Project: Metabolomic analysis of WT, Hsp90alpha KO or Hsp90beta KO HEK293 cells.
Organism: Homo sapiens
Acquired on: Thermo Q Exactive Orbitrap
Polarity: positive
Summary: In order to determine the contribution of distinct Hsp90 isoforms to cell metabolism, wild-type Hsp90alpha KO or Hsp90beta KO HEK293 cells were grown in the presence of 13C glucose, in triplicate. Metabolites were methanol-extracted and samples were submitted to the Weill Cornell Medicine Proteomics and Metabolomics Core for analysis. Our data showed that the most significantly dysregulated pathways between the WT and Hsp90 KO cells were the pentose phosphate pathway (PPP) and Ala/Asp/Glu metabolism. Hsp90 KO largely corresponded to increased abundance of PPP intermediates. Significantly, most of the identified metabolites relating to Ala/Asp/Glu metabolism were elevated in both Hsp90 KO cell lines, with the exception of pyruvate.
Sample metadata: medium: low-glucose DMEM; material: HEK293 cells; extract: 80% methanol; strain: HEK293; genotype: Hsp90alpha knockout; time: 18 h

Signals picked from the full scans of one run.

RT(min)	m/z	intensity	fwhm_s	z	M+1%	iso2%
0.30	102.128	2.7e6	5	-	-	-
0.39	83.060	1.6e6	15	-	-	-
0.56	83.060	1.6e6	8	-	-	-
0.56	74.096	7.1e5	68	-	-	-
0.61	102.128	2.7e6	12	-	-	-
0.65	81.045	1.5e6	40	-	-	-
0.74	102.128	2.6e6	5	-	-	-
0.85	125.071	6.6e5	89	-	-	-
0.92	102.128	2.6e6	7	-	-	-
1.10	81.045	1.5e6	31	-	-	-
1.19	102.128	2.7e6	11	-	-	-
1.23	81.045	1.6e6	40	-	-	-
1.25	83.060	1.8e6	5	-	-	-
1.28	102.128	2.6e6	8	-	-	-
1.34	83.060	1.7e6	29	-	-	-
1.63	102.128	2.6e6	41	-	-	-
1.78	586.379	5.8e5	14	1	30	8
1.78	760.583	5.7e5	14	1	43	17
1.78	556.368	4.5e5	12	1	34	7
1.78	600.394	4.3e5	14	1	34	11
1.80	484.311	1.6e6	14	1	24	6
1.80	498.326	1.1e6	14	1	23	4
1.80	542.353	1.0e6	14	1	28	6
1.80	488.357	8.9e5	11	1	28	5
1.80	528.337	8.6e5	14	1	27	6
1.80	532.384	8.5e5	14	1	32	8
1.80	576.410	7.8e5	12	1	34	8
1.80	444.331	7.7e5	12	1	26	5
1.80	620.436	6.7e5	12	1	38	8
1.80	664.462	5.0e5	12	1	35	7
1.80	400.305	4.5e5	14	1	29	-
1.82	354.284	8.3e7	15	1	19	2
1.82	384.295	4.2e6	15	1	20	3
1.82	83.060	3.7e6	19	-	-	-
1.82	440.285	1.4e6	15	1	20	4
1.82	426.269	1.0e6	15	1	22	-
1.82	432.237	9.3e5	15	1	27	-
1.82	470.295	6.1e5	14	1	20	-
1.82	732.552	4.3e5	14	1	45	24
1.84	415.211	1.5e6	16	1	26	5
1.84	382.243	8.3e5	16	1	19	-
1.96	83.060	3.6e6	7	-	-	-
2.17	102.128	2.5e6	6	-	-	-
2.19	81.045	1.6e6	26	-	-	-
2.28	81.045	1.6e6	12	-	-	-
2.35	368.227	4.1e5	16	1	17	-
2.37	83.060	2.2e6	12	-	-	-
2.43	81.045	1.6e6	11	-	-	-
2.46	324.201	4.6e5	17	1	15	-
2.68	114.091	5.3e6	27	1	7	-
2.70	102.128	2.7e6	42	-	-	-
2.90	267.145	1.3e6	13	1	13	-
2.94	124.087	1.4e6	82	-	-	-
3.05	125.071	8.0e5	83	-	-	-
3.08	83.060	1.8e6	20	-	-	-
3.16	83.060	1.8e6	18	-	-	-
3.18	298.096	2.6e6	37	1	13	6
3.18	303.113	5.7e5	34	1	16	5
3.23	81.045	1.4e6	5	-	-	-
3.27	123.055	1.8e6	26	1	9	-
3.36	81.045	1.4e6	14	-	-	-
3.49	167.093	8.5e5	15	1	8	-
3.58	102.128	2.7e6	40	-	-	-
3.69	102.128	2.6e6	11	-	-	-
3.80	83.060	2.5e6	30	-	-	-
3.80	134.060	5.2e5	6	-	-	-
3.82	102.128	2.6e6	6	-	-	-
3.86	170.081	1.8e7	19	1	9	1
3.86	83.060	2.5e6	9	-	-	-
3.86	152.070	2.1e6	18	1	9	-
3.86	134.060	6.0e5	12	1	9	-
3.99	83.060	2.4e6	20	-	-	-
3.99	124.087	8.6e5	94	-	-	-
4.12	102.128	2.6e6	16	-	-	-
4.12	81.045	1.6e6	9	-	-	-
4.12	125.071	6.0e5	25	-	-	-
4.19	246.170	6.3e6	34	1	13	-
4.23	168.065	6.5e5	18	1	9	-
4.28	83.060	2.2e6	13	-	-	-
4.69	102.128	2.4e6	9	-	-	-
4.71	81.045	1.5e6	35	-	-	-
4.87	232.154	1.0e7	29	1	12	19
4.89	83.060	2.3e6	59	-	-	-
5.11	81.045	1.4e6	8	-	-	-
5.37	115.069	8.0e5	7	-	-	-
5.46	114.066	2.1e7	14	1	0	-
5.46	136.048	2.4e6	17	1	4	-
5.46	227.125	2.0e6	12	1	8	-
5.46	115.069	9.9e5	10	1	2	1
5.52	102.128	3.2e6	38	-	-	-
5.52	81.045	1.4e6	15	-	-	-
5.54	124.087	8.3e5	14	-	-	-
5.63	83.060	3.5e6	25	-	-	-
5.65	158.117	8.8e5	6	-	-	-
5.67	124.087	7.3e5	61	-	-	-
5.69	218.138	9.5e7	18	1	11	1
5.69	240.120	1.1e6	18	1	11	-
5.71	114.091	7.3e5	16	-	-	-
5.73	218.130	6.1e5	16	-	-	-
5.75	158.117	1.3e6	6	1	10	-
